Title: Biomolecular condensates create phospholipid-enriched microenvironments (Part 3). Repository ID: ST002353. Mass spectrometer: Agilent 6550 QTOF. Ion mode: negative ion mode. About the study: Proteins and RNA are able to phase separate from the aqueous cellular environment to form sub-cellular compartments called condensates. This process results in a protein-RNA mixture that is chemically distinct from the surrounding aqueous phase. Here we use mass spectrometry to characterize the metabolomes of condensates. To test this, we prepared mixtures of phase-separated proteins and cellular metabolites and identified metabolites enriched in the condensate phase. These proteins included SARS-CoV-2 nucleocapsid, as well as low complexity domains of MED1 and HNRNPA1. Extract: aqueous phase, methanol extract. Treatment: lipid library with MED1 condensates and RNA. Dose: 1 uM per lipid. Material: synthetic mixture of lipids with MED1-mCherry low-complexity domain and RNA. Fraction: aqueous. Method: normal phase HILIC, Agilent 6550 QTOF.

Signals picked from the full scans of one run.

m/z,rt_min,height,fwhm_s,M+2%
190.015,0.59,2.6e6,5,-
344.998,0.59,1.5e6,4,16
116.929,0.59,8.1e5,12,-
267.015,0.59,6.3e5,6,-
253.000,0.59,5.5e5,5,-
162.020,0.59,5.0e5,5,-
340.001,0.59,4.2e5,6,-
249.999,0.59,2.5e5,4,-
241.000,0.59,1.5e5,4,-
223.024,0.59,1.2e5,6,-
117.929,0.59,9.5e4,14,-
209.011,0.59,7.8e4,7,-
140.003,0.59,4.9e4,15,-
234.005,0.61,8.0e6,5,1
326.031,0.61,6.4e6,8,3
252.015,0.61,1.3e6,5,-
59.014,0.61,8.3e5,17,-
282.041,0.61,7.7e5,8,-
417.072,0.61,5.6e5,10,-
285.989,0.61,5.4e5,9,-
358.056,0.61,4.7e5,8,-
418.032,0.61,4.6e5,5,-
316.044,0.61,4.3e5,8,-
305.099,0.61,3.9e5,16,-
360.035,0.61,3.7e5,5,-
264.015,0.61,2.9e5,6,-
266.030,0.61,2.8e5,8,-
358.020,0.61,2.6e5,7,-
146.025,0.61,2.3e5,6,-
376.030,0.61,2.2e5,5,-
374.015,0.61,2.1e5,6,-
304.010,0.61,2.0e5,5,-
268.013,0.61,2.0e5,5,-
225.004,0.61,1.9e5,7,-
578.079,0.61,1.4e5,10,-
300.050,0.61,1.3e5,10,-
208.025,0.61,1.3e5,6,-
607.133,0.61,1.2e5,11,-
343.000,0.61,1.1e5,14,-
248.020,0.61,1.1e5,14,-
356.039,0.61,1.1e5,13,-
332.005,0.61,1.1e5,6,-
155.002,0.61,1.1e5,17,-
164.035,0.61,1.1e5,6,-
650.099,0.61,1.0e5,5,-
639.092,0.61,9.9e4,16,-
388.031,0.61,9.6e4,7,-
636.088,0.61,9.5e4,14,-
165.020,0.61,8.8e4,14,-
224.021,0.61,8.8e4,7,-
349.001,0.61,8.7e4,4,-
254.045,0.61,8.4e4,9,-
390.046,0.61,8.4e4,5,-
172.999,0.61,8.1e4,15,-
206.010,0.61,8.1e4,15,-
220.025,0.61,7.5e4,6,-
269.248,0.61,7.4e4,15,-
190.998,0.61,7.4e4,9,-
386.087,0.61,7.1e4,11,-
333.038,0.61,7.1e4,16,-
256.061,0.61,6.5e4,5,-
219.488,0.61,6.5e4,4,-
158.939,0.61,6.4e4,15,-
364.030,0.61,6.4e4,7,-
239.020,0.61,6.4e4,6,-
658.065,0.61,6.3e4,13,-
374.048,0.61,6.2e4,6,-
314.029,0.61,6.1e4,14,-
140.983,0.61,6.1e4,5,-
324.032,0.61,5.9e4,5,-
377.025,0.61,5.8e4,7,-
256.236,0.61,5.7e4,15,-
222.040,0.61,5.5e4,6,-
284.001,0.61,4.9e4,8,-
332.039,0.61,4.9e4,8,-
449.098,0.61,4.9e4,14,-
390.012,0.61,4.6e4,4,-
356.007,0.61,4.4e4,5,-
375.045,0.61,4.4e4,5,-
348.034,0.61,4.2e4,5,-
378.014,0.61,4.2e4,5,-
330.026,0.61,4.1e4,8,-
334.024,0.61,4.0e4,4,-
433.065,0.61,4.0e4,4,-
163.001,0.61,3.9e4,4,-
641.087,0.61,3.9e4,13,-
454.002,0.61,3.9e4,5,-
313.065,0.63,2.2e5,15,-
115.921,0.63,6.6e4,15,-
172.958,0.64,1.8e5,16,-
227.201,0.64,7.9e4,16,-
234.922,0.64,6.7e4,16,-
351.220,0.64,6.3e4,19,-
130.993,0.64,4.2e4,15,-
373.021,0.64,4.1e4,6,-
232.925,0.66,4.9e5,16,-
139.004,0.66,3.6e5,16,-
283.264,0.66,3.0e5,17,-
255.233,0.66,3.0e5,16,-
144.993,0.66,1.3e5,16,-
298.035,0.66,1.0e5,16,-
335.046,0.66,9.1e4,16,-
233.925,0.66,8.1e4,16,-
162.983,0.66,7.8e4,17,-
379.251,0.66,7.5e4,16,-
146.040,0.66,7.1e4,13,-
241.217,0.66,5.2e4,15,-
306.102,0.66,4.9e4,14,-
130.945,0.66,4.4e4,15,-
435.082,0.66,4.1e4,11,-
248.974,0.68,1.8e6,17,-
391.009,0.68,5.6e5,16,9
292.891,0.68,1.0e5,16,-
340.045,0.68,9.1e4,15,-
292.945,0.68,8.0e4,15,-
310.902,0.68,6.5e4,15,-
72.993,0.68,4.5e4,15,-
194.990,0.68,4.4e4,15,-
389.016,0.68,4.4e4,15,-
194.906,0.69,1.3e5,15,-
233.154,0.69,1.2e5,16,-
94.995,0.69,9.0e4,16,-
170.082,0.69,7.1e4,15,-
88.004,0.69,5.5e4,15,-
188.983,0.69,4.5e4,16,-
351.049,0.71,1.7e5,15,-
118.993,0.71,4.8e4,16,-
215.067,0.71,4.3e4,15,-
223.134,0.71,4.2e4,14,-
239.128,0.74,7.4e4,16,-
138.020,0.74,5.2e4,14,-
138.985,0.74,5.1e4,14,-
123.545,0.74,4.8e4,14,-
291.150,0.76,2.6e6,12,-
273.072,0.76,1.2e5,16,-
158.106,0.76,6.0e4,15,-
145.038,0.78,2.7e6,15,-
123.044,0.78,3.8e5,16,-
145.540,0.78,2.6e5,16,-
247.093,0.78,1.3e5,16,-
291.087,0.79,2.5e7,18,4
605.155,0.79,3.2e5,16,-
369.060,0.79,1.3e5,15,-
187.072,0.79,6.4e4,15,-
473.033,0.79,4.9e4,14,-
290.099,0.79,4.9e4,14,-
241.108,0.79,4.5e4,14,-
143.082,0.79,4.1e4,13,-
621.130,0.81,4.4e4,13,-
421.226,0.86,1.4e5,7,-
591.033,0.86,9.0e4,8,-
98.949,0.86,4.9e4,6,-
299.947,0.87,4.8e6,14,-
300.941,0.87,4.2e6,14,1
325.185,0.87,2.7e6,22,5
339.200,0.87,1.8e6,21,5
265.148,0.87,1.1e6,9,5
293.179,0.87,2.1e5,7,-
279.163,0.87,1.5e5,9,-
417.210,0.87,1.4e5,17,-
323.188,0.87,7.9e4,7,-
307.195,0.87,6.7e4,6,-
337.204,0.87,5.8e4,4,-
213.964,0.87,5.4e4,17,-
282.949,0.87,5.2e4,16,-
260.947,0.87,5.1e4,15,-
314.938,0.87,5.1e4,11,-
353.210,0.87,4.8e4,13,-
617.276,0.89,1.3e6,19,10
603.260,0.89,1.2e6,20,10
631.291,0.89,7.9e5,19,10
709.300,0.89,6.5e4,19,-
557.238,0.91,4.7e5,13,9
589.243,0.91,3.0e5,21,10
585.269,0.91,8.4e4,11,-
571.253,0.91,7.1e4,11,-
643.950,0.91,5.3e4,6,-
658.925,0.91,4.1e4,4,-
713.316,0.91,3.9e4,7,-
615.920,0.92,1.4e6,8,10
280.953,0.92,1.1e6,16,-
598.893,0.92,1.5e5,8,-
294.952,0.92,1.1e5,14,-
728.047,0.92,7.3e4,13,-
435.958,0.97,1.1e6,17,9
298.948,0.99,2.5e7,22,-
421.942,0.99,8.4e4,17,-
311.169,1.01,2.5e6,23,-
297.153,1.01,8.3e5,21,-
489.277,1.01,9.9e4,19,-
418.974,1.01,4.1e4,13,-
318.981,1.01,3.8e4,13,-
637.359,1.02,1.2e5,16,-
651.375,1.02,1.2e5,16,-
665.390,1.02,6.5e4,15,-
623.344,1.04,8.9e4,15,-
212.980,1.04,5.6e4,18,-
313.168,1.06,1.2e5,22,-
168.990,1.07,1.5e5,18,-
298.156,1.07,1.5e5,22,-
